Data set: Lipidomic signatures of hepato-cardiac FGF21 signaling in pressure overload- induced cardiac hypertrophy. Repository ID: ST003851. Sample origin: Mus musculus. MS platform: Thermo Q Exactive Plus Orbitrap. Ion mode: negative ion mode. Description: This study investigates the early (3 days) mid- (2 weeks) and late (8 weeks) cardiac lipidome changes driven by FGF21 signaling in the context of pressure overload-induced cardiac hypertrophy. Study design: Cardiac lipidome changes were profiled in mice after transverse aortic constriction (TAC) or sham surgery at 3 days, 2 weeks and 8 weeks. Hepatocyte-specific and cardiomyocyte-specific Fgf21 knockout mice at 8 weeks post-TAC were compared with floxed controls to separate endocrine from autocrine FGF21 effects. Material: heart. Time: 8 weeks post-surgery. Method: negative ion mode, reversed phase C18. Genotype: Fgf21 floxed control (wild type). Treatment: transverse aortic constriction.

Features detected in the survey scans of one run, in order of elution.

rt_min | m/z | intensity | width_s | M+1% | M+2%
18.98 | 363.029 | 1.4e5 | 5 | - | -
18.98 | 317.007 | 1.4e5 | 5 | - | -
18.98 | 331.023 | 1.4e5 | 5 | - | -
18.98 | 218.129 | 1.4e5 | 29 | - | -
18.98 | 381.020 | 1.4e5 | 7 | - | -
18.98 | 272.126 | 1.2e5 | 7 | - | -
18.98 | 241.010 | 1.2e5 | 172 | - | -
18.98 | 249.019 | 1.1e5 | 4 | - | -
18.98 | 399.010 | 1.1e5 | 7 | - | -
18.98 | 212.997 | 1.1e5 | 17 | - | -
18.98 | 413.026 | 1.1e5 | 8 | - | -
18.98 | 176.997 | 1.1e5 | 14 | - | -
18.98 | 334.998 | 1.1e5 | 5 | - | -
18.98 | 209.004 | 1.0e5 | 17 | - | -
18.98 | 195.007 | 9.7e4 | 4 | - | -
18.98 | 463.023 | 8.1e4 | 11 | - | -
18.98 | 181.053 | 7.8e4 | 96 | - | -
18.98 | 223.019 | 7.8e4 | 20 | - | -
18.98 | 257.005 | 7.6e4 | 27 | - | -
18.98 | 216.087 | 7.5e4 | 10 | - | -
18.98 | 509.044 | 7.5e4 | 65 | - | -
18.98 | 393.020 | 7.4e4 | 10 | - | -
18.98 | 445.032 | 7.1e4 | 57 | - | -
18.98 | 361.014 | 7.1e4 | 5 | - | -
18.98 | 427.041 | 7.0e4 | 17 | - | -
18.98 | 345.038 | 7.0e4 | 11 | - | -
18.98 | 623.054 | 6.6e4 | 51 | - | -
18.98 | 385.011 | 6.6e4 | 7 | - | -
18.98 | 255.026 | 6.6e4 | 8 | - | -
18.98 | 541.051 | 6.4e4 | 86 | - | -
18.98 | 251.011 | 6.4e4 | 30 | - | -
18.98 | 391.024 | 6.3e4 | 3 | - | -
18.98 | 605.064 | 6.1e4 | 12 | - | -
18.98 | 215.013 | 6.0e4 | 8 | - | -
18.98 | 168.065 | 6.0e4 | 10 | - | -
18.98 | 193.097 | 5.9e4 | 31 | - | -
18.98 | 239.104 | 5.9e4 | 12 | - | -
18.98 | 267.006 | 5.9e4 | 20 | - | -
18.98 | 300.157 | 5.9e4 | 10 | - | -
18.99 | 258.110 | 1.9e5 | 7 | - | -
